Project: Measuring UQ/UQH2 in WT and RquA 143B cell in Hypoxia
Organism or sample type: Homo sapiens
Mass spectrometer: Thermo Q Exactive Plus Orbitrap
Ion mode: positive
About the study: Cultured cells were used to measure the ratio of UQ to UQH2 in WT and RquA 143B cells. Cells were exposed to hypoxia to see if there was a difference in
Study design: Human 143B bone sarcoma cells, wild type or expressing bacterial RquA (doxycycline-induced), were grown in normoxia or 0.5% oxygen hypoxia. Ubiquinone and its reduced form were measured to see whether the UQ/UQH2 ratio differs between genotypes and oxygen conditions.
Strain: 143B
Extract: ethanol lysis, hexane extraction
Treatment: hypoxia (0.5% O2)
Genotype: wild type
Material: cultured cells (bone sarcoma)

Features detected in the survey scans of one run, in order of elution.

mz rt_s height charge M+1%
739.528 258 9.2e4 1 51
757.655 258 3.8e4 - -
618.471 258 3.6e4 - -
720.049 258 1.5e5 - -
604.493 258 9.1e4 1 37
710.489 258 8.0e4 - -
630.522 258 4.1e4 - -
972.736 258 1.5e5 1 57
780.597 258 9.4e4 - -
954.725 258 4.8e4 1 64
681.413 258 7.3e4 - -
727.515 258 7.0e4 - -
642.659 258 8.0e4 - -
698.450 258 7.7e4 1 51
803.546 258 3.8e4 - -
658.652 258 1.4e5 - -
602.614 258 8.2e4 - -
779.591 258 6.2e4 - -
829.556 258 5.8e4 - -
646.642 258 5.4e4 - -
687.406 258 3.6e4 1 34
789.897 258 3.6e4 - -
636.441 258 3.4e4 - -
728.520 259 6.1e4 - -
767.564 259 4.9e4 - -
708.550 259 3.9e4 - -
614.464 259 3.9e4 1 35
765.540 259 1.1e5 - -
603.450 259 7.2e4 - -
791.645 259 5.2e4 - -
659.656 259 4.9e4 - -
828.674 259 3.7e4 - -
618.491 259 4.0e4 - -
712.453 259 1.1e5 1 56
798.646 259 1.1e5 1 41
824.660 259 1.0e5 - -
629.634 259 1.0e5 - -
792.574 259 9.4e4 - -
863.677 259 8.7e4 - -
649.522 259 7.8e4 - -
625.512 259 7.3e4 1 38
832.592 259 6.5e4 - -
818.594 259 5.7e4 - -
846.629 259 5.7e4 1 53
848.644 259 5.4e4 - -
851.667 259 5.3e4 - -
788.899 259 4.7e4 - -
995.723 259 4.4e4 - -
817.665 259 4.2e4 - -
717.422 259 4.0e4 1 33
858.599 259 4.0e4 1 59
943.621 259 4.0e4 1 61
741.530 259 3.4e4 - -
804.638 260 1.3e5 1 55
815.642 260 8.1e4 - -
654.476 260 5.8e4 1 50
828.703 260 5.5e4 - -
605.469 260 5.5e4 1 37
855.583 260 5.1e4 - -
665.521 260 4.4e4 1 44
601.521 260 4.3e4 - -
668.433 260 4.2e4 1 56
839.606 260 1.3e5 1 61
850.673 260 8.4e4 1 52
842.661 260 5.2e4 1 77
600.517 260 4.2e4 - -
623.383 260 4.1e4 1 41
826.661 260 3.8e4 - -
801.658 260 4.4e4 - -
749.069 260 1.3e5 - -
701.427 260 1.1e5 1 41
724.504 260 1.5e5 - -
756.562 260 8.3e4 - -
627.418 260 7.4e4 1 35
627.531 260 3.7e4 - -
721.050 260 3.4e4 - -
604.459 261 4.7e4 - -
789.888 261 3.6e4 - -
784.587 261 1.1e5 - -
832.650 261 6.3e4 1 47
612.165 261 4.5e4 1 58
807.111 261 9.9e4 1 32
764.634 261 3.6e4 - -
800.638 262 1.5e5 1 53
725.554 262 1.3e5 1 51
835.628 262 1.2e5 2 63
807.596 262 1.0e5 - -
711.437 262 1.0e5 - -
614.464 262 4.6e4 1 39
751.567 262 1.2e5 - -
840.622 262 5.5e4 - -
818.645 262 1.0e5 1 51
839.607 262 8.9e4 - -
834.605 262 8.6e4 - -
785.571 262 8.2e4 - -
798.653 262 7.9e4 - -
832.589 262 7.6e4 1 40
804.590 262 4.8e4 - -
660.669 262 3.6e4 - -
831.573 262 5.6e4 - -
844.643 262 3.4e4 - -
817.636 263 5.9e4 - -
811.593 263 1.5e5 - -
813.616 263 6.3e4 - -
857.596 263 3.7e4 - -
795.613 263 9.0e4 - -
858.594 263 4.0e4 1 41
623.384 263 3.6e4 1 52
865.152 263 5.3e4 - -
659.545 263 5.3e4 - -
865.664 263 5.1e4 - -
893.680 263 4.9e4 - -
791.628 263 3.6e4 - -
793.562 264 9.1e4 - -
894.171 264 3.8e4 - -
798.678 264 7.6e4 1 50
983.717 264 7.1e4 1 68
646.650 264 5.0e4 - -
979.765 264 9.0e4 - -
638.629 264 7.0e4 - -
710.443 264 4.5e4 - -
609.585 264 4.3e4 - -
660.661 264 3.6e4 - -
978.760 265 1.5e5 - -
980.764 265 4.0e4 1 30
624.608 265 4.0e4 - -
798.658 265 6.9e4 - -
726.473 265 4.2e4 1 46
642.653 265 4.2e4 - -
677.420 265 6.7e4 - -
694.453 265 8.2e4 1 70
679.440 265 3.4e4 - -
950.731 266 8.7e4 1 68
830.651 266 3.5e4 - -
672.540 266 3.4e4 1 58
653.548 266 8.3e4 1 50
664.459 266 8.0e4 - -
627.628 266 7.5e4 - -
865.678 266 6.9e4 - -
869.671 266 6.0e4 - -
955.686 266 5.7e4 - -
680.475 266 4.9e4 - -
686.181 266 3.6e4 1 65
827.671 266 5.1e4 - -
602.450 266 4.7e4 - -
713.569 266 3.6e4 - -
709.541 266 1.0e5 - -
873.620 267 6.0e4 - -
686.591 267 5.0e4 - -
739.842 267 4.6e4 - -
635.523 267 8.3e4 - -
639.513 267 7.6e4 - -
609.326 267 7.3e4 - -
874.641 267 7.1e4 1 61
696.562 267 5.6e4 - -
959.726 267 5.2e4 - -
610.331 267 4.7e4 - -
636.519 267 3.4e4 - -
890.665 267 6.6e4 - -
644.600 267 5.8e4 - -
620.490 267 4.6e4 - -
919.707 267 4.2e4 - -
607.487 267 3.6e4 - -
625.575 267 1.2e5 - -
737.560 267 1.1e5 - -
615.404 267 7.4e4 1 40
889.675 267 6.6e4 - -
751.548 267 5.9e4 - -
609.582 267 4.4e4 - -
917.703 267 4.3e4 - -
672.603 267 4.1e4 - -
627.618 267 6.1e4 - -
788.899 267 5.9e4 - -
819.600 267 1.5e5 - -
637.477 267 7.7e4 - -
607.566 267 6.0e4 - -
963.547 267 5.5e4 - -
899.618 267 5.8e4 1 54
622.513 267 4.2e4 - -
690.554 267 1.5e5 - -
609.418 267 1.2e5 1 37
723.570 267 1.1e5 - -
688.622 267 8.9e4 - -
655.567 267 8.5e4 - -
615.491 267 5.4e4 1 52
656.640 267 4.9e4 - -
672.594 267 4.5e4 - -
704.061 267 3.9e4 - -
629.547 267 7.3e4 - -
623.617 268 1.2e5 - -
659.614 268 1.1e5 - -
726.556 268 7.0e4 - -
678.515 268 6.8e4 - -
731.570 268 5.4e4 - -
841.630 268 1.2e5 - -
995.717 268 6.9e4 - -
654.557 268 5.0e4 - -
682.563 268 3.3e4 - -
868.685 268 1.0e5 - -
973.741 268 5.9e4 - -
668.603 268 1.5e5 - -
725.570 268 1.4e5 - -
669.545 268 1.0e5 - -
723.582 268 1.0e5 - -
724.562 268 8.5e4 - -
738.516 268 7.5e4 - -
639.387 268 6.8e4 - -
697.556 268 6.7e4 - -
946.722 268 5.3e4 - -
904.585 268 4.9e4 - -
665.628 268 4.0e4 - -
866.671 268 1.5e5 - -
956.732 268 7.8e4 - -
814.103 268 7.0e4 - -
686.596 268 6.3e4 - -
919.702 268 5.7e4 - -
730.578 268 1.1e5 - -
963.711 268 7.5e4 1 68
688.612 268 6.5e4 - -
666.508 268 5.5e4 - -
603.623 268 3.7e4 - -
972.738 268 9.0e4 - -
729.541 268 7.7e4 - -
891.697 268 7.4e4 - -
918.698 268 6.7e4 - -
667.639 268 3.8e4 - -
892.688 269 1.2e5 1 65
888.649 269 1.1e5 - -
994.721 269 9.8e4 - -
644.617 269 9.7e4 - -
657.516 269 8.7e4 - -
890.681 269 8.6e4 - -
638.617 269 8.2e4 - -
889.678 269 7.6e4 - -
879.727 269 7.5e4 - -
601.525 269 7.1e4 - -
636.629 269 4.6e4 - -
672.595 269 3.5e4 - -
828.663 269 1.5e5 - -
705.487 269 1.1e5 - -
730.568 269 9.7e4 - -
887.656 269 8.1e4 - -
676.659 269 5.3e4 - -
701.588 269 5.0e4 - -
867.660 269 1.0e5 - -
629.551 269 7.0e4 - -
671.551 269 5.3e4 - -
868.675 269 1.2e5 - -
854.686 269 7.4e4 - -
865.654 269 1.2e5 - -
618.601 269 1.1e5 - -
976.759 269 7.2e4 - -
702.563 269 6.9e4 - -
617.630 269 6.6e4 - -
600.525 269 6.2e4 - -
880.699 269 6.1e4 - -
697.567 269 5.7e4 - -
669.544 269 1.5e5 1 45
617.513 269 1.3e5 - -
890.673 269 8.3e4 - -
957.734 269 6.4e4 - -
726.563 269 6.0e4 - -
751.641 269 5.4e4 - -
618.503 269 3.7e4 - -
856.718 269 3.6e4 - -
919.691 269 1.3e5 1 51
895.724 269 9.0e4 - -
724.569 269 8.4e4 - -
699.557 269 7.7e4 - -
695.451 269 4.1e4 - -
731.564 269 6.8e4 - -
916.673 269 6.5e4 - -
884.613 269 5.8e4 - -
669.653 269 4.2e4 - -
766.550 269 1.5e5 - -
737.557 269 1.2e5 - -
729.521 269 1.1e5 - -
686.440 269 7.3e4 - -
880.715 269 6.5e4 - -
891.693 269 6.4e4 - -
657.509 269 5.7e4 - -
710.550 269 5.1e4 - -
875.788 269 5.0e4 - -
998.732 269 4.9e4 - -
686.590 270 1.5e5 - -
717.556 270 8.6e4 - -
607.624 270 7.9e4 - -
764.507 270 6.3e4 - -
938.667 270 4.9e4 - -
751.544 270 4.4e4 - -
652.558 270 5.4e4 - -
916.686 270 5.1e4 - -
874.799 270 9.6e4 - -
602.615 270 9.3e4 - -
622.624 270 8.9e4 - -
845.663 270 8.7e4 - -
760.302 270 7.8e4 - -
617.634 270 6.5e4 - -
900.793 270 6.1e4 - -
922.779 270 6.1e4 - -
619.524 270 5.8e4 1 58
896.748 270 5.2e4 - -
865.655 270 1.1e5 - -
859.686 270 9.9e4 - -
831.604 270 7.8e4 - -
627.628 270 7.6e4 - -
635.535 270 7.2e4 - -
751.632 270 6.5e4 - -
670.407 270 5.3e4 - -
683.528 270 4.9e4 - -
917.706 270 4.3e4 - -
655.475 270 1.6e5 - -
716.557 270 1.4e5 - -
644.495 270 1.4e5 - -
621.514 270 1.1e5 - -
630.387 270 1.0e5 - -
888.643 270 9.3e4 - -
664.620 270 7.7e4 1 45
876.663 270 6.4e4 - -
895.704 270 6.0e4 - -
897.737 270 5.1e4 - -
886.647 270 4.9e4 - -
694.461 270 4.4e4 - -
646.513 270 4.1e4 - -
642.652 270 4.1e4 - -
605.619 270 1.5e5 - -
603.537 270 1.5e5 - -
618.621 270 1.4e5 1 38
743.576 270 1.4e5 - -
658.663 270 1.1e5 - -
629.634 270 8.8e4 - -
711.551 270 8.8e4 - -
650.545 270 8.0e4 - -
868.692 270 7.8e4 - -
983.716 270 5.4e4 - -
647.518 270 5.1e4 - -
727.570 270 4.8e4 - -
899.765 270 4.6e4 - -
881.740 270 4.2e4 - -
613.451 270 1.4e5 1 52
697.578 270 1.2e5 1 40
702.592 270 7.8e4 - -
638.631 270 6.2e4 - -
923.689 270 5.4e4 - -
657.589 270 5.2e4 - -
713.573 270 3.7e4 - -
634.533 271 9.0e4 - -
625.426 271 8.5e4 - -
691.639 271 5.0e4 - -
649.444 271 4.9e4 - -
898.753 271 4.4e4 - -
695.561 271 1.6e5 1 52
655.493 271 1.3e5 1 56
687.615 271 1.3e5 - -
712.561 271 4.7e4 - -
984.718 271 3.7e4 - -
672.616 271 3.7e4 - -
877.694 271 3.4e4 - -
705.533 271 1.3e5 - -
690.648 271 1.1e5 - -
664.630 271 9.3e4 - -
666.636 271 9.3e4 - -
654.468 271 6.9e4 - -
655.594 271 6.3e4 1 50
667.514 271 4.0e4 - -
673.505 271 1.4e5 1 43
741.459 271 4.5e4 - -
670.626 271 1.1e5 1 45
641.471 271 7.6e4 - -
620.514 271 3.6e4 - -
647.628 271 5.6e4 - -
978.780 271 5.0e4 - -
875.655 271 6.7e4 - -
624.401 271 6.5e4 - -
870.707 271 6.3e4 - -
777.556 271 3.9e4 - -
674.612 271 3.4e4 - -
604.524 272 6.4e4 1 35
643.526 272 4.5e4 - -
641.653 272 8.0e4 - -
601.613 272 7.9e4 - -
617.634 272 7.2e4 - -
933.514 272 7.1e4 - -
603.530 272 6.8e4 - -
934.501 272 4.6e4 1 54
625.443 272 3.8e4 1 44
696.469 272 6.1e4 1 53
737.577 272 5.2e4 - -
724.507 272 5.0e4 - -
928.558 272 4.2e4 1 54
623.388 272 5.0e4 - -
702.430 272 3.4e4 - -
679.443 272 1.1e5 - -
617.643 272 6.8e4 - -
678.461 273 5.9e4 - -
683.413 273 4.9e4 1 47
621.407 273 3.9e4 - -
945.728 273 3.5e4 - -
629.624 273 8.1e4 - -
845.654 273 5.6e4 - -
